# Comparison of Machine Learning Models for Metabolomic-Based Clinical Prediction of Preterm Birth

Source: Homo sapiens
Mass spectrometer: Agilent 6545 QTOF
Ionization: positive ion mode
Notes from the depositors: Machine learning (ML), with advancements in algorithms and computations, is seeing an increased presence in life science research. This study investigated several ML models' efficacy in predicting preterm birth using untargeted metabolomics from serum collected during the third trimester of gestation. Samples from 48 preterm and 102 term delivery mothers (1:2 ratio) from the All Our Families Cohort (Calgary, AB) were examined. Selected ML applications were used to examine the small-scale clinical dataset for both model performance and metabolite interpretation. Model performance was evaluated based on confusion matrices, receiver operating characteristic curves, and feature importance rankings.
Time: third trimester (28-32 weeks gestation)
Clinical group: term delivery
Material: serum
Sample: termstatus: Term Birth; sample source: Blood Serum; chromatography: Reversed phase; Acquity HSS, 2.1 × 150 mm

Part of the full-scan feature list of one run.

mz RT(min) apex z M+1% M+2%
417.244 8.13 7.3e2 - - -
267.120 8.13 5.5e2 - - -
435.233 8.13 4.9e2 - - -
425.212 8.14 2.0e3 1 22 -
330.166 8.14 8.1e2 - - -
265.104 8.15 1.4e3 - - -
347.218 8.15 7.8e2 - - -
286.273 8.17 2.9e3 1 18 -
369.223 8.17 3.0e3 1 19 -
101.950 8.17 1.4e3 - - -
233.114 8.18 8.9e2 - - -
393.187 8.18 8.6e2 - - -
285.064 8.19 9.9e2 - - -
299.182 8.19 9.0e2 - - -
373.218 8.19 6.8e2 - - -
305.171 8.19 5.7e2 - - -
81.520 8.20 8.8e2 - - -
379.207 8.20 8.4e2 - - -
224.095 8.20 5.3e2 - - -
472.301 8.21 1.8e3 1 23 -
61.007 8.21 9.1e2 - - -
450.318 8.21 7.8e2 - - -
630.385 8.21 6.3e2 2 67 -
265.144 8.21 4.9e2 - - -
302.304 8.21 1.4e3 - - -
414.298 8.21 8.2e2 - - -
608.372 8.21 7.8e2 - - -
257.070 8.21 6.9e2 - - -
230.113 8.21 5.3e2 - - -
432.309 8.21 5.2e2 - - -
383.171 8.22 4.8e2 - - -
586.359 8.23 9.4e2 - - -
279.156 8.23 8.4e2 - - -
219.135 8.23 6.3e2 - - -
299.146 8.23 1.0e3 - - -
564.848 8.23 6.5e2 - - -
608.874 8.24 5.6e2 - - -
418.252 8.24 5.3e2 - - -
233.151 8.24 1.0e3 - - -
542.834 8.24 6.8e2 - - -
275.122 8.26 2.1e3 - - -
155.570 8.26 1.6e3 - - -
291.155 8.26 6.1e2 - - -
269.105 8.26 5.9e2 - - -
586.861 8.26 5.4e2 - - -
196.590 8.26 5.3e2 - - -
215.104 8.26 4.9e2 - - -
253.140 8.26 3.3e3 1 13 -
213.148 8.26 1.8e3 1 13 -
387.178 8.26 1.5e3 1 22 -
153.127 8.26 5.9e2 - - -
189.090 8.27 7.5e2 - - -
316.187 8.27 7.4e2 - - -
176.142 8.27 5.8e2 - - -
135.056 8.27 4.9e2 - - -
425.134 8.27 8.5e2 1 34 -
404.205 8.27 8.5e2 - - -
349.161 8.28 7.4e2 - - -
455.223 8.28 7.1e2 - - -
405.187 8.28 2.8e3 1 22 -
564.346 8.28 1.0e3 - - -
307.150 8.29 4.8e2 - - -
439.228 8.30 1.0e3 - - -
171.085 8.30 8.6e2 - - -
291.205 8.30 5.7e2 - - -
285.205 8.31 3.3e3 1 20 -
335.182 8.31 3.1e3 1 18 -
303.215 8.31 2.9e3 1 17 -
542.333 8.31 1.2e3 - - -
520.320 8.31 1.1e3 - - -
259.129 8.31 6.6e2 - - -
191.598 8.31 1.3e3 - - -
347.180 8.31 1.0e3 - - -
396.239 8.31 5.6e2 - - -
341.164 8.31 5.3e2 - - -
374.226 8.32 6.3e2 2 44 -
125.986 8.33 2.9e3 - - -
126.075 8.33 5.8e2 - - -
393.187 8.34 9.3e2 - - -
198.185 8.34 6.8e2 - - -
498.307 8.35 1.1e3 - - -
520.822 8.35 7.8e2 - - -
307.114 8.36 1.2e3 - - -
681.436 8.36 7.3e2 - - -
637.410 8.37 1.3e3 - - -
254.120 8.37 3.0e3 1 16 -
593.385 8.37 1.8e3 - - -
235.130 8.37 1.0e3 - - -
311.145 8.37 1.0e3 - - -
279.192 8.37 9.5e2 - - -
476.185 8.38 7.1e2 - - -
498.809 8.38 5.5e2 - - -
351.215 8.38 2.8e3 1 27 -
476.294 8.38 1.0e3 2 51 -
208.065 8.38 8.2e2 - - -
224.603 8.39 1.1e3 2 30 -
263.161 8.39 2.9e3 1 18 -
333.166 8.39 2.4e3 - - -
759.427 8.39 1.8e3 1 36 -
386.252 8.39 1.7e3 1 22 -
251.162 8.39 1.2e3 - - -
291.155 8.39 6.0e2 - - -
594.388 8.39 5.4e2 - - -
195.583 8.39 5.1e2 - - -
414.297 8.40 6.8e2 - - -
453.179 8.40 6.3e2 - - -
450.319 8.40 1.9e3 1 26 -
472.301 8.40 1.7e3 1 27 -
210.062 8.40 5.7e2 - - -
307.047 8.42 1.1e3 - - -
467.166 8.42 1.0e3 - - -
531.218 8.42 9.2e2 - - -
463.230 8.42 4.8e2 - - -
223.096 8.42 3.2e3 1 15 -
269.171 8.42 1.1e3 - - -
454.281 8.42 8.2e2 2 55 -
137.523 8.42 5.5e2 - - -
275.161 8.43 1.1e3 - - -
172.052 8.43 5.3e2 - - -
151.538 8.43 2.7e3 - - -
299.182 8.43 2.1e3 1 22 -
549.359 8.44 2.5e3 1 24 -
360.177 8.44 7.0e2 - - -
332.315 8.44 4.9e2 - - -
251.127 8.44 1.2e3 - - -
379.207 8.45 1.5e3 1 22 -
209.117 8.45 7.6e2 - - -
174.560 8.46 5.2e2 - - -
505.333 8.47 3.5e3 1 22 -
439.228 8.47 1.6e3 1 19 -
437.192 8.47 3.4e3 1 20 -
255.158 8.47 9.7e2 - - -
173.078 8.47 7.7e2 - - -
349.161 8.47 7.0e2 - - -
313.176 8.47 6.2e2 - - -
316.320 8.48 7.3e2 - - -
281.172 8.48 7.2e2 - - -
272.294 8.49 6.1e2 - - -
261.146 8.50 7.0e2 - - -
445.197 8.52 8.5e2 - - -
319.150 8.52 8.1e2 - - -
432.268 8.52 6.0e2 - - -
295.188 8.52 5.7e2 - - -
193.120 8.53 5.0e2 - - -
340.179 8.53 5.0e2 - - -
317.171 8.53 7.1e2 - - -
171.138 8.53 7.0e2 - - -
231.135 8.54 2.6e3 1 14 -
153.127 8.54 6.1e2 - - -
365.191 8.54 5.3e2 - - -
339.176 8.54 3.1e3 - - -
425.183 8.54 6.5e2 - - -
431.200 8.54 5.4e2 - - -
331.150 8.55 3.4e3 1 18 -
213.096 8.55 2.6e3 2 21 -
332.315 8.55 2.5e3 1 22 -
277.140 8.55 1.3e3 - - -
233.609 8.55 1.3e3 - - -
122.096 8.55 1.0e3 - - -
462.309 8.55 8.6e2 - - -
335.218 8.55 8.2e2 - - -
423.233 8.55 7.4e2 - - -
306.203 8.55 5.6e2 - - -
404.262 8.55 5.2e2 - - -
121.089 8.56 9.9e2 - - -
303.156 8.57 1.3e3 - - -
269.208 8.57 6.4e2 - - -
615.380 8.58 6.4e2 2 76 -
305.207 8.58 5.6e2 - - -
221.150 8.58 1.5e3 - - -
418.284 8.58 9.1e2 - - -
439.228 8.59 1.9e3 1 25 -
321.166 8.59 6.2e2 - - -
147.030 8.60 7.5e2 - - -
415.209 8.60 6.2e2 - - -
395.202 8.60 1.2e3 1 25 -
593.372 8.61 7.7e2 2 56 -
348.185 8.61 1.2e3 - - -
469.286 8.61 7.4e2 - - -
207.136 8.61 7.2e2 - - -
491.297 8.61 5.2e2 - - -
249.145 8.62 4.8e2 - - -
195.583 8.63 1.4e3 2 27 -
308.125 8.63 6.5e2 - - -
315.155 8.64 6.3e2 - - -
355.147 8.64 6.0e2 - - -
305.171 8.64 6.9e2 - - -
519.312 8.65 4.9e2 - - -
348.988 8.65 1.1e3 - - -
252.122 8.65 4.9e2 - - -
332.315 8.66 3.4e3 1 26 -
251.163 8.66 2.5e3 1 18 -
373.254 8.66 2.3e3 1 20 -
350.985 8.66 1.2e3 - - -
523.301 8.66 1.2e3 - - -
239.124 8.66 9.2e2 - - -
119.086 8.66 5.7e2 - - -
107.086 8.66 5.0e2 - - -
417.223 8.67 1.2e3 1 31 -
289.177 8.67 9.0e2 - - -
